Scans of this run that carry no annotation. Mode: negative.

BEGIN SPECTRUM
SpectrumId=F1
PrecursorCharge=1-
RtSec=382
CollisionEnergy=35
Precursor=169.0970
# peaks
71.0125;5
89.0944;2
104.8801;2
124.0140;5
125.0958;8
126.0184;10
140.0699;2
167.0043;2
169.0971;100
END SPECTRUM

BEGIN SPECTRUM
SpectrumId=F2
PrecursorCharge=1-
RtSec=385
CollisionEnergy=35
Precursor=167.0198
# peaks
69.0080;3
96.0190;8
97.0029;2
124.0139;60
167.0198;100
END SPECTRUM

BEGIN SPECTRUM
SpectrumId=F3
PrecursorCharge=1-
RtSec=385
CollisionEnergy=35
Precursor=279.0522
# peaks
61.0089;10
71.0124;2
99.0074;67
101.0037;11
135.0288;4
143.0141;3
161.0251;61
201.0201;2
219.0304;4
279.0523;100
END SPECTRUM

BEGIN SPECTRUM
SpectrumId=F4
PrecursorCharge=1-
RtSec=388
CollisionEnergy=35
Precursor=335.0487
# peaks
99.0075;3
124.0139;7
167.0199;100
END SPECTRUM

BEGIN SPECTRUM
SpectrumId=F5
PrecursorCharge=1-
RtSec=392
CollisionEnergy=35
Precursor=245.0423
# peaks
78.9576;41
96.9682;3
101.0231;2
119.0335;3
152.9945;100
171.0052;54
245.0425;51
END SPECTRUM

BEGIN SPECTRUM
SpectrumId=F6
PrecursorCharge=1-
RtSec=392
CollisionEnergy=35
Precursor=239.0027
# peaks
71.0124;2
99.0074;81
120.9757;62
126.0911;12
138.9862;100
143.0143;16
148.9902;2
158.9743;5
176.9850;20
178.9809;9
202.9820;2
220.9922;48
223.0271;4
239.0029;19
END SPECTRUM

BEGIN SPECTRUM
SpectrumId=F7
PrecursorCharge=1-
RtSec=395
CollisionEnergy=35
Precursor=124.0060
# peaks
62.0065;7
79.9558;43
118.9654;7
124.0061;100
END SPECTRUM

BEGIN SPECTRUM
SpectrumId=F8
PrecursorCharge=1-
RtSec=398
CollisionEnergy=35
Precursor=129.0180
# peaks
53.9469;3
57.0332;40
58.9925;59
67.0176;100
68.9943;56
71.0123;9
83.0122;9
85.0281;37
111.0433;4
129.0179;17
END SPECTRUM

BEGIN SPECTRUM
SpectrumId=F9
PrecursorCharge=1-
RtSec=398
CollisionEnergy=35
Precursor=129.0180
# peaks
70.9930;8
74.0234;20
87.0438;100
87.0548;27
89.0132;11
END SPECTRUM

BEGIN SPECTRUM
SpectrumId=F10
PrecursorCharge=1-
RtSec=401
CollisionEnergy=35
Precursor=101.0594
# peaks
59.0124;100
60.1556;66
66.4954;63
67.2364;62
69.5073;78
69.6213;66
79.9530;74
83.7066;69
END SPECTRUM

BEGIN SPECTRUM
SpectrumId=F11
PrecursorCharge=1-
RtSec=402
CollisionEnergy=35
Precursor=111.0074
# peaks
68.8820;7
68.9943;100
74.8780;8
85.0281;40
END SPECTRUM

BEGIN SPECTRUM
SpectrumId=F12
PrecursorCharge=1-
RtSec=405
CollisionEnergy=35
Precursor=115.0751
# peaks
59.0124;19
71.0125;53
71.0488;27
87.0073;21
115.0750;100
END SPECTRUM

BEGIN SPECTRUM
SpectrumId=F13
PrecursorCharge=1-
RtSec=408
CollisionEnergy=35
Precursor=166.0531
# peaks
79.9559;35
80.9638;3
166.0531;100
END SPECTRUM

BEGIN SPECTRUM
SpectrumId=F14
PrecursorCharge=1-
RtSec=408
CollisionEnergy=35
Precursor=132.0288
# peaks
67.0287;5
69.0526;5
70.0559;100
73.0282;25
75.0350;4
88.0390;9
91.0290;7
105.0447;3
132.0289;5
END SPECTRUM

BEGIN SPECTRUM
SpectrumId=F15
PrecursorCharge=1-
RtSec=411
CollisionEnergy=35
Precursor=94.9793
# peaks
76.9687;100
94.9793;59
END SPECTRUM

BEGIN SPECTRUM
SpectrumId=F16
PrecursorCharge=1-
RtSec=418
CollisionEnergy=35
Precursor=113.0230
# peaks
50.9026;13
59.0126;21
71.0125;96
71.0489;100
86.0313;14
87.0073;67
87.0348;37
97.0282;18
110.0699;17
END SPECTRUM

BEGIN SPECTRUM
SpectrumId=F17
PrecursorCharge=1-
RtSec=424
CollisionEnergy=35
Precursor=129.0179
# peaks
59.0125;7
71.0123;7
74.0234;82
85.0282;20
85.0474;9
87.0436;44
87.0549;100
88.0390;18
89.0425;46
113.0231;9
113.0423;8
END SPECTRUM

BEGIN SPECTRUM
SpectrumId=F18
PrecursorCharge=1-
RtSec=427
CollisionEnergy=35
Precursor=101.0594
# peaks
57.0330;81
59.0124;100
59.0667;55
59.6564;54
79.3717;54
80.3561;69
END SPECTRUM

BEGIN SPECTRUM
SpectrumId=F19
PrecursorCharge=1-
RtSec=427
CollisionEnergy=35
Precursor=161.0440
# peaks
55.9240;19
77.9857;21
78.9578;58
96.9650;100
101.0228;34
103.0022;54
126.9846;20
END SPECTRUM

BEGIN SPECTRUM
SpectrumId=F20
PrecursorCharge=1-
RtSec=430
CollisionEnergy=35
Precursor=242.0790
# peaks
66.0810;8
78.9576;100
114.0543;12
153.9981;10
155.1061;12
168.0416;51
169.0456;56
END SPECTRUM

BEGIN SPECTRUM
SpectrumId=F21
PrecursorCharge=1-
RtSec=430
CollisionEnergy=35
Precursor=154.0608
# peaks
67.0287;3
72.0076;6
80.0365;3
81.0446;5
83.8784;1
87.0652;1
93.0444;35
108.0550;5
109.0392;3
110.0708;13
118.0400;1
136.0500;5
137.0343;36
154.0607;100
END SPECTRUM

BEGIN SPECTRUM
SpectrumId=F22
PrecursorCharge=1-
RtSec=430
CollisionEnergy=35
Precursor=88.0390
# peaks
88.0390;100
END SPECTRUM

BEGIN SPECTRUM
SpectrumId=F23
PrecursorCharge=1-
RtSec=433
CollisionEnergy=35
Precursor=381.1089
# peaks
79.9558;4
124.0060;100
END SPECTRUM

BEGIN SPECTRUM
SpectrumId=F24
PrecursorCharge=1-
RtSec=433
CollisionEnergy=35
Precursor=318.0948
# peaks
60.9917;30
78.9576;55
96.9685;10
122.9839;6
124.0060;6
124.9996;41
152.9944;26
167.0098;5
171.0052;100
181.0253;4
182.0587;12
197.0208;29
226.0479;10
256.0953;5
END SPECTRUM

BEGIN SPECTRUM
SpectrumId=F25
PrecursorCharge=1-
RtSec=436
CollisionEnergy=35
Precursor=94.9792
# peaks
76.9686;100
94.9792;57
END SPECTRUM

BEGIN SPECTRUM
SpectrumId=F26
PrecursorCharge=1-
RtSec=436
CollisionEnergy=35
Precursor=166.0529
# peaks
79.9559;35
80.9637;4
166.0531;100
END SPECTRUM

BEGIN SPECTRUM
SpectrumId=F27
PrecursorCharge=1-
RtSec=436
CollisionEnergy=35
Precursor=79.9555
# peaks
79.9559;100
END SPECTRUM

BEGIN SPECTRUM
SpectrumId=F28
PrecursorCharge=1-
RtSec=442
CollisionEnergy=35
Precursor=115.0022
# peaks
59.0125;4
72.9918;2
87.0073;100
115.0024;2
END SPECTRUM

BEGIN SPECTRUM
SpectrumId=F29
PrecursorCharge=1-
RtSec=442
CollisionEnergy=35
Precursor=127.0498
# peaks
52.8943;6
57.0332;22
58.9925;100
67.0175;79
68.9943;82
71.0126;8
73.0279;8
83.0124;13
83.0489;8
85.0280;24
85.0639;7
111.0073;12
111.0451;16
122.9502;7
END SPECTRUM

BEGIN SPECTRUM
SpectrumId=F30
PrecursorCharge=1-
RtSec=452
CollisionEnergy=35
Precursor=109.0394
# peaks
67.0288;10
83.0125;100
88.9858;8
96.0401;6
END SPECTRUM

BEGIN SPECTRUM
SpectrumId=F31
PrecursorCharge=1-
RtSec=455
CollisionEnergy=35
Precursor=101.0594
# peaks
59.0123;100
82.3247;100
82.5656;91
END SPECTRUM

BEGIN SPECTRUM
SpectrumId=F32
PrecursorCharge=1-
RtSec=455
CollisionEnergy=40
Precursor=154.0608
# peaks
66.0336;2
67.0288;5
72.0076;12
80.0367;4
81.0445;9
93.0444;62
108.0552;9
109.0391;6
110.0710;21
112.0264;2
118.0406;2
136.0500;7
137.0342;47
154.0608;100
END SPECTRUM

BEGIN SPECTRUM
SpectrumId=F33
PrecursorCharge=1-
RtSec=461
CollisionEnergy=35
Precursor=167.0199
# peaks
68.9944;20
79.9559;100
80.9637;71
81.9634;6
108.9952;2
136.0059;13
137.0099;18
138.9890;3
167.0202;77
END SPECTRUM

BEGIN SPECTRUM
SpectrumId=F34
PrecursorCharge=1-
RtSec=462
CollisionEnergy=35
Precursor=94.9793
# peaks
76.9686;100
94.9792;59
END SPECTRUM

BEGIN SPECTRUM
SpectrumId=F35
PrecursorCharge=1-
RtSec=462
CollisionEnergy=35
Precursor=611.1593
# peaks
79.9554;2
124.0061;3
166.0166;100
286.0595;5
END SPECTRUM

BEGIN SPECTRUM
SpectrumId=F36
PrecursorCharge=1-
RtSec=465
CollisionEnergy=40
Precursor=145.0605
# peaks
57.0333;13
59.0125;70
67.0174;12
68.9941;12
71.0124;45
72.9918;30
75.0073;66
85.0281;68
87.0074;87
89.0229;20
103.0579;100
111.0076;14
129.0177;47
129.0373;21
END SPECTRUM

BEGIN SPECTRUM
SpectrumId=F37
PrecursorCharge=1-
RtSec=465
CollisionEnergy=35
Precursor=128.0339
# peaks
79.9560;6
82.0282;4
100.9865;2
125.0585;2
128.0340;100
END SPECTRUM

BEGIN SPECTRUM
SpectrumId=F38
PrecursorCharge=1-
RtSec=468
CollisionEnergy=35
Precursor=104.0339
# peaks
72.0077;100
74.0234;96
104.0339;63
END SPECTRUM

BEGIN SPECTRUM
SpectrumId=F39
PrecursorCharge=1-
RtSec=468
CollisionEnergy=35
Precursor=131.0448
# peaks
52.9872;75
68.9943;75
98.1360;79
112.0266;100
115.0019;96
END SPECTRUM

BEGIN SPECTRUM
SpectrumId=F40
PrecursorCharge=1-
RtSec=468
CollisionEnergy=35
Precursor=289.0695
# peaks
79.9558;17
80.9638;18
124.0061;12
136.0057;3
137.0096;4
166.0168;100
167.0202;20
168.0238;92
169.0146;7
END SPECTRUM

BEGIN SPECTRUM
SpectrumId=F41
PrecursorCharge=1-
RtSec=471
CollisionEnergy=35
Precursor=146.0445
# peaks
102.0547;100
128.0340;50
146.0445;41
END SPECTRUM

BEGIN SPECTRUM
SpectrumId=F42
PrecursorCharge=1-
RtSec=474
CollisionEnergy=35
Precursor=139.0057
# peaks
73.0282;55
78.9577;100
79.9559;10
89.9970;4
113.9337;4
117.9779;4
END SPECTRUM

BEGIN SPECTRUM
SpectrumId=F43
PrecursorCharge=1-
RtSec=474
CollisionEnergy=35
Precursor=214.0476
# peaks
78.9576;65
140.0104;100
152.9945;23
171.0049;2
214.0476;37
END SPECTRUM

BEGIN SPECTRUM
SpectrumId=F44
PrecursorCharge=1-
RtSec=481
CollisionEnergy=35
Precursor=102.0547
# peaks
73.3408;1
102.0547;100
END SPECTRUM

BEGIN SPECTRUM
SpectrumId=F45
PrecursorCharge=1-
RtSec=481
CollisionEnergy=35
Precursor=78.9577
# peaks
62.9627;1
78.9576;100
END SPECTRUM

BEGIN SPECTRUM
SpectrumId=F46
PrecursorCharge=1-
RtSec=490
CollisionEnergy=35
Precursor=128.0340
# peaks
68.9100;1
78.0606;1
79.9559;1
82.0284;3
97.0105;1
100.9868;2
128.0340;100
END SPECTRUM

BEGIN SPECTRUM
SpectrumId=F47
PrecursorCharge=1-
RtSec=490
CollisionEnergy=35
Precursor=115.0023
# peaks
71.0125;100
71.0488;10
72.0076;4
72.0158;15
73.0111;3
115.0023;10
END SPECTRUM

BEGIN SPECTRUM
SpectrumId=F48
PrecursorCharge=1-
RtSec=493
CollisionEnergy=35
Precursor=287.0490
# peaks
88.0390;15
114.0183;2
115.0024;6
132.0289;100
END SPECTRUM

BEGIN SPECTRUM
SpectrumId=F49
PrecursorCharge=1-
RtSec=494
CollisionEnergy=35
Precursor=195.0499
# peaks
59.0125;8
72.9919;10
75.0074;100
78.9577;35
87.0074;14
89.0231;15
99.0070;9
129.0183;22
155.0138;29
159.0286;9
176.8943;25
176.9281;19
177.0397;10
195.0494;84
END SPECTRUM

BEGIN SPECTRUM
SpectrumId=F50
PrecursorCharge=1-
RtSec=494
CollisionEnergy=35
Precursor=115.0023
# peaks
53.9571;3
71.0123;14
72.0157;7
73.0281;100
80.0755;5
87.0073;6
99.0074;10
99.9244;17
END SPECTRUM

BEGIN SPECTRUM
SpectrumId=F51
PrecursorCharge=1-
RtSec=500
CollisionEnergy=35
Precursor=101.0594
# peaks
55.4948;84
59.6605;77
80.6911;100
95.5829;91
END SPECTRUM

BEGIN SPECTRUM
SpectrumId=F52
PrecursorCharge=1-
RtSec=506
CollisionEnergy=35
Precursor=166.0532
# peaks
79.9560;38
80.9639;3
122.0229;1
166.0533;100
END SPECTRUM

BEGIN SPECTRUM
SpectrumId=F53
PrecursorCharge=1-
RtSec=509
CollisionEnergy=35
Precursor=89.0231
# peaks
51.9186;1
71.0124;4
73.0099;1
87.0076;2
89.0230;100
END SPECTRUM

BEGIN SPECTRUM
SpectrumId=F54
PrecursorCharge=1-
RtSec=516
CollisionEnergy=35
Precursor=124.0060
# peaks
79.9560;45
124.0061;100
END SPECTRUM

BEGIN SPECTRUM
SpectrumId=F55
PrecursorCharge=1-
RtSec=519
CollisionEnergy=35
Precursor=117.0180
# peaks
73.0281;100
99.0074;9
117.0180;25
END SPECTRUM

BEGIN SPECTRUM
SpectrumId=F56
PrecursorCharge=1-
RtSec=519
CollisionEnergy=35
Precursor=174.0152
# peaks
78.9577;100
87.0074;10
113.0231;3
115.0025;4
156.9435;5
END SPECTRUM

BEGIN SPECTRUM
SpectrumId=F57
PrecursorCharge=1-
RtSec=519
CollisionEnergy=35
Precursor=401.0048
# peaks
72.2818;8
75.5261;8
77.3021;10
78.9577;100
91.1853;15
96.9682;21
330.4662;11
END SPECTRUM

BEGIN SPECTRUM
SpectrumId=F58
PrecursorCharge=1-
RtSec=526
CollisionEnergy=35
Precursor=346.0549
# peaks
60.9937;3
78.9577;100
96.9684;41
134.0458;14
261.2434;4
274.8690;3
346.0579;4
END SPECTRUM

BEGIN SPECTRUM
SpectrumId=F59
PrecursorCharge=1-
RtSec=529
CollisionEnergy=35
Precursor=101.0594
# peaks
57.0331;51
59.0125;100
78.9578;61
82.0509;42
END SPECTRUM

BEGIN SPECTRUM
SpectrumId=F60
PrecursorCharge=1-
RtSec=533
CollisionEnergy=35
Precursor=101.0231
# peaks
56.9943;11
57.0331;21
60.9918;11
61.9793;7
71.0125;14
73.0282;12
73.9265;7
101.0232;100
END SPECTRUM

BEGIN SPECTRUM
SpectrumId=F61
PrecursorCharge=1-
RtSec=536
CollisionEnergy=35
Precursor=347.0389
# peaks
78.9577;100
96.9683;47
135.0299;20
138.9785;3
150.9789;6
192.9897;3
211.0000;4
347.0396;3
END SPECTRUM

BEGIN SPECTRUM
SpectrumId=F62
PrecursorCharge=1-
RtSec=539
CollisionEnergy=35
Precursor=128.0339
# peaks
53.0652;4
79.9562;21
82.0286;6
91.0918;4
128.0340;100
END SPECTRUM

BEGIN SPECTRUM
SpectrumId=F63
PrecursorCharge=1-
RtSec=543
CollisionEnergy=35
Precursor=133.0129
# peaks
71.0124;43
72.9917;10
87.0075;2
89.0230;8
115.0023;100
133.0129;40
END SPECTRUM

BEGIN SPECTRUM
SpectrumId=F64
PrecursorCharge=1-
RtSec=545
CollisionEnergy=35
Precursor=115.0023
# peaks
71.0124;100
71.0488;5
115.0023;14
END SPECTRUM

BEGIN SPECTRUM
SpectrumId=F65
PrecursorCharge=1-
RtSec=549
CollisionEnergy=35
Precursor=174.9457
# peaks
78.9577;100
105.0179;3
158.9241;27
END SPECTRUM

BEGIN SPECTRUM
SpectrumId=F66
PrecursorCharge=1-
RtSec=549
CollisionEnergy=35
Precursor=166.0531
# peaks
79.9559;36
80.9637;4
166.0531;100
END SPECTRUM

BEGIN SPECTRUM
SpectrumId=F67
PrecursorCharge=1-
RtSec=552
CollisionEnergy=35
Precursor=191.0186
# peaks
57.0333;5
71.0127;4
78.9576;9
85.0280;36
87.0074;67
96.9352;4
96.9686;11
111.0073;100
129.0178;5
191.0186;8
END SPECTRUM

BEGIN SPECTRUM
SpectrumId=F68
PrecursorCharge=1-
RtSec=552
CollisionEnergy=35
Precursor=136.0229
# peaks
73.0192;27
73.9951;6
74.0226;16
74.9985;5
91.0298;5
92.0333;3
109.9407;5
118.0124;100
136.0229;40
END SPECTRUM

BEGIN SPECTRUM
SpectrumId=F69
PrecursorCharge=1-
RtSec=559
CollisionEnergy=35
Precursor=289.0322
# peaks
78.9577;19
96.9682;100
133.0128;3
138.9787;4
199.0005;4
END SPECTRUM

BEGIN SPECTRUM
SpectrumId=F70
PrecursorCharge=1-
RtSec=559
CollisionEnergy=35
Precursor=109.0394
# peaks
51.0872;67
67.0177;82
80.9639;85
87.4269;100
END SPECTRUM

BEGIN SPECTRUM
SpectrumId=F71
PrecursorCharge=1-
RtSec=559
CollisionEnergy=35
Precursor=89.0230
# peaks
59.0125;4
63.9340;2
65.9158;1
71.0125;4
89.0230;100
END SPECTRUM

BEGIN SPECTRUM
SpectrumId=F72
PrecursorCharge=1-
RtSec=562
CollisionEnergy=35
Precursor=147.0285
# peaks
75.0072;89
75.0269;31
85.0279;46
87.0073;84
108.0140;25
112.0140;25
129.0179;69
147.0280;100
END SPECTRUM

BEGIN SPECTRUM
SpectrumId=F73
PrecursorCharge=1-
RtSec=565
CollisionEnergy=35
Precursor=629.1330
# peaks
78.9576;100
96.9682;56
138.9789;7
150.9787;4
181.0614;2
192.9886;2
211.0005;7
279.0386;5
322.0439;71
END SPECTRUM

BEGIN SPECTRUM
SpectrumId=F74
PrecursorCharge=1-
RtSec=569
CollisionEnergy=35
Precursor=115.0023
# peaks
59.0124;6
71.0124;100
71.0487;18
79.9410;4
115.0024;10
END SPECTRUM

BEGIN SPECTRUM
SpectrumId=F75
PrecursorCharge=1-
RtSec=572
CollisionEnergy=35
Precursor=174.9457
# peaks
78.9576;100
128.9960;2
158.9239;20
END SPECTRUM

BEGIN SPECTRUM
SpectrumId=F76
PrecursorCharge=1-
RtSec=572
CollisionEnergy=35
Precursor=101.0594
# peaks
64.7384;93
65.2379;100
71.0861;91
76.9742;95
END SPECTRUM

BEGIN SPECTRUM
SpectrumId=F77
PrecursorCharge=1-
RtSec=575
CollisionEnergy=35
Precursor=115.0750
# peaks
59.0125;6
71.0124;50
71.0489;18
84.0000;5
103.0215;4
115.0750;100
END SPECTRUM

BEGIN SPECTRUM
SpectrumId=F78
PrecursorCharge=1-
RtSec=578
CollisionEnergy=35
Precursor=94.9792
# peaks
76.9686;100
94.9792;62
END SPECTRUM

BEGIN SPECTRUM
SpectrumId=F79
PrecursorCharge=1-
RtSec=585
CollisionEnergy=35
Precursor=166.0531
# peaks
79.9559;35
80.9638;4
166.0531;100
END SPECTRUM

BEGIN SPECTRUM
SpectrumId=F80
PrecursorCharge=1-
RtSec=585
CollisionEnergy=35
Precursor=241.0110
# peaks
78.9576;100
87.8809;2
96.9683;70
101.9172;2
214.9092;11
218.9096;5
241.0114;90
END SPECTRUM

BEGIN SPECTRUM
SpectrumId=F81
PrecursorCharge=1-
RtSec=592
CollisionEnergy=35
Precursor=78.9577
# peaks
78.9176;1
78.9577;100
END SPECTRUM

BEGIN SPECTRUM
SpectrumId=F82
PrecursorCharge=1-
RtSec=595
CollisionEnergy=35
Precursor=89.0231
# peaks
55.9313;3
59.0124;4
60.9918;5
64.0775;3
68.0173;3
71.0125;6
89.0231;100
END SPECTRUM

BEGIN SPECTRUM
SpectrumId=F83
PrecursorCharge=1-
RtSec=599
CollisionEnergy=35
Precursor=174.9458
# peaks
57.9980;2
75.0111;3
78.9576;100
80.9622;5
89.8748;3
103.9998;3
128.9954;3
132.8800;3
154.9573;4
158.9241;18
END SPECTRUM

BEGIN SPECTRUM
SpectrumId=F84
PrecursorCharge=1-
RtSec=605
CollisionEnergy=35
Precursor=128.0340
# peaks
79.9560;10
79.9598;1
82.0285;4
84.0440;1
128.0340;100
END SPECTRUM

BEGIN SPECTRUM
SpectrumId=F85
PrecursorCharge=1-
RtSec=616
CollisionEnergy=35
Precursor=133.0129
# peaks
52.9174;2
59.0125;3
61.0088;11
68.9945;3
71.0125;37
72.9917;9
89.0230;7
105.0798;3
115.0023;100
115.9192;22
133.0130;40
END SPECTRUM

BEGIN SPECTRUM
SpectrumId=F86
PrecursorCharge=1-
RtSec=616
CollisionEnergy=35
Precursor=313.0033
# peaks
78.9575;17
85.0282;19
111.0075;51
120.9756;33
129.0180;100
138.9863;41
144.9943;15
155.0143;85
173.0248;36
188.9850;45
232.9925;43
251.0024;17
276.8705;29
294.8796;25
END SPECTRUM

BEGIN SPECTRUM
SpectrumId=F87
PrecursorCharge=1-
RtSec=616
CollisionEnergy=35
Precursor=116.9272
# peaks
60.9917;3
73.0281;40
99.0072;5
99.9244;21
116.9271;100
END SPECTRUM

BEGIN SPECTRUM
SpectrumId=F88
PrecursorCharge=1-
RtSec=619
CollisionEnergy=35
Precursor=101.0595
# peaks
53.0210;1
56.9944;3
60.0148;1
60.9915;1
101.0595;100
END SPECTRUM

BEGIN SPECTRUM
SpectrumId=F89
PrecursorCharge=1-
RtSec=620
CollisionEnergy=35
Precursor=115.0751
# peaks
59.0126;6
71.0125;49
71.0488;18
115.0751;100
END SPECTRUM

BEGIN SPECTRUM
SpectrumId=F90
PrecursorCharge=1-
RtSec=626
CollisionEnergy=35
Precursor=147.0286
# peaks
85.0283;54
87.0074;100
147.0280;80
END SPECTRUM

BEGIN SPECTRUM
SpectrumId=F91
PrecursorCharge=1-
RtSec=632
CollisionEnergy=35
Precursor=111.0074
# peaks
52.3173;6
55.3204;6
68.9944;100
77.3031;9
91.1857;23
94.9793;8
96.6016;7
107.8018;7
END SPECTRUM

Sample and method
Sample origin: Mus musculus
MS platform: Thermo Q Exactive Orbitrap
Material: placenta
Method: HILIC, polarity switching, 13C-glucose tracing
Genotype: wild type
Run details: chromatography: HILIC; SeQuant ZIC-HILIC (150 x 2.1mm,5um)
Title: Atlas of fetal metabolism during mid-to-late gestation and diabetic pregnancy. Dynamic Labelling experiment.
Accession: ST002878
